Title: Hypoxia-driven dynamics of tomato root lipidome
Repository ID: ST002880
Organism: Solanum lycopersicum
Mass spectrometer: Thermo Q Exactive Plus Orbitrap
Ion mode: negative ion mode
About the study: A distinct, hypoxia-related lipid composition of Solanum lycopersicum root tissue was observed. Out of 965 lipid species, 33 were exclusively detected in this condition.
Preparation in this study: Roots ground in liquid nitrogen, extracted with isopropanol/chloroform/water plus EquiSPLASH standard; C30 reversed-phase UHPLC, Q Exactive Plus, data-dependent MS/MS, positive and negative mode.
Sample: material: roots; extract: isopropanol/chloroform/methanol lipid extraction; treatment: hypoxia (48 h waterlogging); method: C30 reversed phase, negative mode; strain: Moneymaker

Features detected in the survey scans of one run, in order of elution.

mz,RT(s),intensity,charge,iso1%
327.2904,476,8.3e4,1,25
705.4331,476,7.3e4,1,28
100.9245,477,2.5e5,-,-
113.9248,478,4.7e5,-,-
704.4295,478,1.5e5,-,-
113.0230,480,1.2e5,-,-
100.9245,480,3.1e5,-,-
142.9278,481,5.4e5,-,-
156.9799,481,3.7e5,-,-
130.9277,481,2.0e5,-,-
669.4583,481,1.4e5,1,43
113.9248,482,5.3e5,-,-
117.9177,482,3.1e5,-,-
144.9173,482,6.5e4,-,-
145.0494,482,2.1e5,-,-
112.9802,482,1.1e5,-,-
144.9166,482,8.1e4,-,-
113.0229,483,1.4e5,-,-
115.9154,483,7.2e4,-,-
144.9785,483,5.9e4,-,-
113.9248,486,5.0e5,-,-
101.9399,486,1.4e5,-,-
115.9152,487,7.7e4,-,-
144.9164,487,6.1e4,-,-
112.9465,487,7.6e4,-,-
113.0235,488,1.2e5,-,-
399.3480,488,6.4e4,1,29
158.9896,488,9.5e4,-,-
142.9281,489,3.9e5,-,-
112.9803,489,1.3e5,-,-
118.9228,489,3.5e5,-,-
131.9143,489,2.2e5,-,-
113.0226,489,1.6e5,-,-
429.1894,489,9.0e4,-,-
144.9172,489,7.3e4,-,-
542.1643,489,6.7e4,1,47
113.9248,490,5.1e5,-,-
112.9449,490,1.2e5,-,-
115.8785,490,6.2e4,-,-
794.4977,492,6.3e4,1,54
336.8555,493,6.9e4,-,-
134.9205,494,9.8e4,-,-
117.9349,496,5.4e5,-,-
113.9875,496,4.8e5,-,-
131.9143,496,2.2e5,-,-
113.0227,496,1.6e5,-,-
115.9593,496,6.4e4,-,-
144.9786,496,5.6e4,-,-
593.4057,496,1.3e5,-,-
280.8981,496,5.7e4,-,-
271.0159,497,7.1e4,-,-
158.9674,497,6.6e4,-,-
248.9602,497,1.2e5,-,-
428.1869,498,3.1e5,-,-
113.9248,498,4.6e5,-,-
134.8933,498,4.2e5,-,-
117.9177,498,2.8e5,-,-
383.1894,498,1.9e5,-,-
130.9277,498,1.8e5,-,-
112.9802,498,1.4e5,-,-
158.9896,498,1.0e5,-,-
115.9151,498,7.8e4,-,-
158.9677,498,7.4e4,-,-
594.4091,498,5.6e4,-,-
117.9350,499,5.5e5,-,-
156.9799,499,5.4e5,-,-
158.9812,499,6.5e4,-,-
158.9083,499,5.8e4,-,-
112.9459,500,1.3e5,-,-
115.8783,501,6.0e4,-,-
113.9248,502,4.0e5,-,-
112.9802,502,1.5e5,-,-
115.9153,502,6.3e4,-,-
115.9155,502,6.1e4,-,-
113.0228,502,1.6e5,-,-
142.9277,504,4.1e5,-,-
134.8933,505,3.2e5,-,-
619.4214,505,2.4e5,-,-
624.4245,507,2.7e5,-,-
112.9802,507,1.3e5,-,-
146.9222,507,1.1e5,-,-
620.4247,509,9.9e4,1,24
625.4278,509,9.1e4,1,27
113.9248,511,3.3e5,-,-
142.9278,511,3.2e5,-,-
113.0230,514,1.4e5,-,-
130.9276,514,1.2e5,-,-
112.9805,515,1.5e5,-,-
112.9462,515,1.1e5,-,-
117.9349,515,5.2e5,-,-
113.9248,515,4.2e5,-,-
134.8933,515,3.1e5,-,-
115.9150,515,6.3e4,-,-
144.9163,515,5.6e4,-,-
142.9280,516,3.9e5,-,-
837.4824,516,1.3e5,1,61
113.0237,516,1.2e5,-,-
201.8583,516,7.4e4,-,-
115.9601,517,5.7e4,-,-
303.8983,519,3.1e5,1,26
853.4871,519,3.0e5,1,46
199.8503,519,2.1e5,-,-
131.9143,519,2.1e5,-,-
112.9447,519,1.4e5,-,-
256.9061,519,8.8e4,-,-
115.8782,519,5.9e4,-,-
113.9248,519,4.4e5,-,-
112.9804,519,1.5e5,-,-
146.9222,520,8.3e4,-,-
113.9248,521,4.2e5,-,-
173.9252,521,2.0e5,-,-
112.9803,521,1.6e5,-,-
113.0228,522,1.7e5,-,-
113.9875,524,4.7e5,-,-
100.9245,524,2.6e5,-,-
594.3775,524,7.1e4,1,43
791.4855,525,9.9e4,1,20
633.4372,525,6.0e4,-,-
113.0235,525,1.6e5,-,-
113.9248,527,4.3e5,-,-
142.9277,527,4.2e5,-,-
112.9803,527,1.4e5,-,-
112.9456,527,1.4e5,-,-
115.9152,527,7.2e4,-,-
115.8790,527,6.3e4,-,-
100.9245,530,2.5e5,-,-
115.9604,530,6.0e4,-,-
118.9228,531,4.6e5,-,-
160.9343,531,1.0e5,-,-
417.8757,531,6.9e4,-,-
206.8826,531,5.8e4,-,-
117.9351,532,4.8e5,-,-
112.9803,532,1.5e5,-,-
112.9448,532,1.2e5,-,-
149.9357,534,3.9e5,-,-
131.0700,534,6.6e4,-,-
257.9084,535,1.6e5,-,-
334.8545,535,5.9e4,-,-
113.9248,535,4.5e5,-,-
115.9152,535,7.1e4,-,-
144.9163,535,6.2e4,-,-
113.0227,536,1.6e5,-,-
336.8555,536,7.8e4,1,20
115.9591,536,6.4e4,-,-
158.9896,537,8.0e4,-,-
341.3060,537,7.5e4,-,-
142.9278,538,4.8e5,-,-
117.9177,538,3.0e5,-,-
100.9245,538,2.7e5,-,-
112.9802,538,1.6e5,-,-
144.9168,538,6.8e4,-,-
117.9351,538,4.6e5,-,-
113.9875,538,4.6e5,-,-
607.4216,538,1.4e5,-,-
113.0234,540,1.6e5,-,-
706.4453,541,4.6e5,1,43
142.9277,542,4.2e5,-,-
101.9322,542,2.2e5,-,-
130.9277,542,1.9e5,-,-
144.9281,542,6.9e4,-,-
271.0159,542,6.0e4,-,-
158.9811,542,5.7e4,-,-
117.9351,542,4.7e5,-,-
113.9248,542,4.5e5,-,-
149.9357,542,3.7e5,-,-
112.9456,542,1.4e5,-,-
115.8790,542,6.6e4,-,-
144.8654,542,5.8e4,-,-
112.9805,544,1.5e5,-,-
765.4710,544,8.0e4,1,52
113.9248,546,4.5e5,-,-
117.9176,546,2.9e5,-,-
121.0281,546,1.6e5,-,-
112.9457,546,1.2e5,-,-
158.9895,546,8.5e4,-,-
146.9221,546,7.6e4,-,-
158.9806,546,6.2e4,-,-
144.9282,546,5.7e4,-,-
156.9799,548,4.6e5,-,-
115.9593,548,6.3e4,-,-
113.0232,548,1.7e5,-,-
100.9245,550,2.3e5,-,-
130.9276,550,1.7e5,-,-
131.9143,551,2.2e5,-,-
149.9357,551,3.6e5,-,-
112.9808,551,1.3e5,-,-
261.9140,551,8.0e4,-,-
158.9674,551,6.5e4,-,-
115.9152,551,6.4e4,-,-
619.4213,552,2.1e5,1,43
796.5134,552,1.9e5,1,48
101.9226,552,7.3e4,-,-
113.0226,553,1.6e5,-,-
134.9205,553,9.4e4,-,-
146.9222,553,8.3e4,-,-
477.3948,553,6.3e4,-,-
117.9351,554,4.5e5,-,-
115.9153,555,6.3e4,-,-
142.9278,556,4.3e5,-,-
113.9248,556,3.9e5,-,-
